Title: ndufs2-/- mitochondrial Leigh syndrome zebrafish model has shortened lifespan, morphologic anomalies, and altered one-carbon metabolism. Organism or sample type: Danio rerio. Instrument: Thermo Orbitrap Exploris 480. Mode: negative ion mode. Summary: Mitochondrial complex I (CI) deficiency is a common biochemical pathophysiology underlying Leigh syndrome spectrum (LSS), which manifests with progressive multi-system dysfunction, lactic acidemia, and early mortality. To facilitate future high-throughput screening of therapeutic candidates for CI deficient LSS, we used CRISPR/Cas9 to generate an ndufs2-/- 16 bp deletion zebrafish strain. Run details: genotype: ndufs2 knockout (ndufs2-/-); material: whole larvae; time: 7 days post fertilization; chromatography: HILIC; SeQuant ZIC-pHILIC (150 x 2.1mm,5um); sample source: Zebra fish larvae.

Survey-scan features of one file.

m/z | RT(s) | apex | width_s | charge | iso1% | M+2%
160.062 | 362 | 1.3e7 | 10 | 1 | 6 | -
258.080 | 362 | 2.7e6 | 7 | 1 | 9 | -
89.025 | 364 | 8.9e8 | 6 | 1 | 0 | 1
187.042 | 364 | 1.3e8 | 6 | 1 | 7 | 1
150.042 | 364 | 2.9e7 | 11 | - | - | -
201.038 | 364 | 6.7e6 | 7 | 1 | 6 | -
221.013 | 364 | 2.6e6 | 7 | - | - | -
87.009 | 364 | 2.5e6 | 11 | - | - | -
89.025 | 365 | 6.9e8 | 6 | 1 | 0 | 1
171.028 | 365 | 3.0e6 | 16 | 1 | 8 | -
103.040 | 367 | 4.2e7 | 4 | 1 | 5 | 1
201.058 | 367 | 2.0e7 | 6 | 1 | 8 | 1
148.044 | 367 | 4.8e6 | 10 | - | - | -
89.025 | 368 | 3.9e8 | 6 | 1 | 8 | -
236.079 | 368 | 3.0e6 | 6 | 1 | 12 | -
89.025 | 370 | 3.1e8 | 16 | - | - | -
196.073 | 370 | 8.6e6 | 6 | 1 | 10 | -
200.062 | 370 | 5.1e6 | 7 | - | - | -
283.265 | 372 | 1.1e7 | 10 | - | - | -
634.198 | 377 | 2.3e6 | 20 | 1 | 23 | -
196.073 | 378 | 5.0e8 | 10 | 1 | 8 | 1
197.076 | 378 | 4.4e7 | 13 | 1 | 4 | 1
393.153 | 378 | 2.4e7 | 20 | 1 | 17 | 1
255.233 | 378 | 1.2e7 | 9 | - | - | -
152.083 | 378 | 4.5e6 | 11 | - | - | -
110.073 | 378 | 2.5e6 | 13 | - | - | -
116.072 | 380 | 2.6e7 | 4 | - | - | -
128.036 | 380 | 1.2e7 | 4 | 1 | 9 | -
114.056 | 380 | 4.5e6 | 4 | - | - | -
119.035 | 381 | 5.8e6 | 7 | 1 | 4 | -
201.026 | 381 | 2.9e6 | 14 | 1 | 12 | 14
146.046 | 382 | 2.3e6 | 4 | - | - | -
116.072 | 384 | 1.2e8 | 6 | 1 | 0 | -
197.070 | 384 | 5.3e6 | 10 | - | - | -
196.073 | 385 | 4.5e8 | 7 | - | - | -
146.046 | 385 | 1.6e7 | 6 | 1 | 4 | 2
283.265 | 385 | 1.2e7 | 13 | - | - | -
255.233 | 385 | 1.2e7 | 6 | - | - | -
130.088 | 385 | 9.3e6 | 6 | - | - | -
119.035 | 385 | 4.9e6 | 7 | 1 | 5 | -
116.072 | 387 | 1.2e8 | 6 | 1 | 0 | -
114.056 | 387 | 3.7e7 | 11 | 1 | 5 | -
181.018 | 387 | 1.1e7 | 6 | 1 | 5 | 5
117.075 | 387 | 7.1e6 | 10 | 1 | 3 | -
196.073 | 388 | 4.8e8 | 6 | - | - | -
415.135 | 388 | 1.2e7 | 21 | - | - | -
154.063 | 388 | 9.8e6 | 21 | - | - | -
431.109 | 388 | 3.3e6 | 21 | - | - | -
116.072 | 390 | 1.0e8 | 7 | 1 | 0 | -
130.088 | 390 | 7.8e6 | 6 | - | - | -
89.025 | 391 | 4.0e7 | 10 | - | - | -
283.265 | 391 | 1.2e7 | 54 | - | - | -
103.040 | 391 | 4.7e6 | 9 | - | - | -
197.070 | 391 | 4.4e6 | 7 | 1 | 15 | -
165.020 | 392 | 2.4e6 | 7 | - | - | -
152.083 | 394 | 2.6e6 | 7 | - | - | -
196.073 | 395 | 2.3e8 | 7 | - | - | -
128.010 | 395 | 6.2e6 | 16 | - | - | -
89.025 | 398 | 3.0e7 | 16 | 1 | 4 | -
284.268 | 398 | 2.4e6 | 20 | - | - | -
146.046 | 402 | 9.7e6 | 4 | - | - | -
201.026 | 402 | 4.8e6 | 17 | 1 | 6 | 14
187.073 | 402 | 3.1e6 | 9 | 1 | 8 | -
156.991 | 402 | 2.3e6 | 56 | - | - | -
180.067 | 404 | 1.0e7 | 4 | - | - | -
141.017 | 404 | 7.0e6 | 11 | 1 | 5 | 1
217.003 | 404 | 2.5e6 | 19 | 1 | 6 | -
181.018 | 405 | 6.3e6 | 7 | - | - | -
157.037 | 405 | 5.8e6 | 11 | 1 | 4 | -
180.067 | 407 | 2.8e7 | 6 | 1 | 11 | -
128.010 | 407 | 7.8e6 | 9 | - | - | -
171.041 | 408 | 2.5e6 | 4 | - | - | -
146.046 | 410 | 1.6e7 | 9 | - | - | -
226.997 | 410 | 6.7e6 | 17 | - | - | -
165.020 | 410 | 2.5e6 | 9 | - | - | -
180.067 | 411 | 3.2e7 | 9 | 1 | 10 | 1
181.018 | 411 | 1.5e7 | 9 | 1 | 5 | 4
189.041 | 411 | 3.4e6 | 9 | 1 | 7 | -
179.057 | 412 | 3.8e6 | 10 | - | - | -
171.042 | 414 | 7.8e6 | 9 | 1 | 6 | 1
236.043 | 414 | 3.1e6 | 6 | 1 | 11 | -
146.046 | 415 | 9.8e6 | 7 | - | - | -
116.072 | 417 | 6.4e6 | 9 | - | - | -
146.046 | 418 | 1.8e7 | 7 | 1 | 6 | -
102.056 | 418 | 7.9e6 | 4 | - | - | -
89.025 | 420 | 1.6e7 | 17 | - | - | -
211.029 | 420 | 4.2e6 | 7 | 1 | 6 | 5
128.011 | 421 | 9.0e6 | 9 | - | - | -
102.056 | 422 | 1.0e7 | 9 | 1 | 5 | -
173.057 | 422 | 7.3e6 | 4 | - | - | -
228.994 | 422 | 3.3e6 | 11 | - | - | -
128.010 | 424 | 1.0e7 | 18 | - | - | -
155.047 | 425 | 9.8e6 | 10 | - | - | -
173.057 | 427 | 1.1e8 | 6 | 1 | 0 | 1
127.052 | 427 | 7.0e6 | 4 | 1 | 8 | -
130.088 | 427 | 5.5e6 | 51 | - | - | -
88.041 | 428 | 9.2e6 | 16 | - | - | -
280.061 | 428 | 2.6e6 | 9 | 1 | 9 | 4
252.074 | 430 | 1.1e8 | 16 | 1 | 10 | 1
208.048 | 430 | 1.2e7 | 14 | 1 | 8 | -
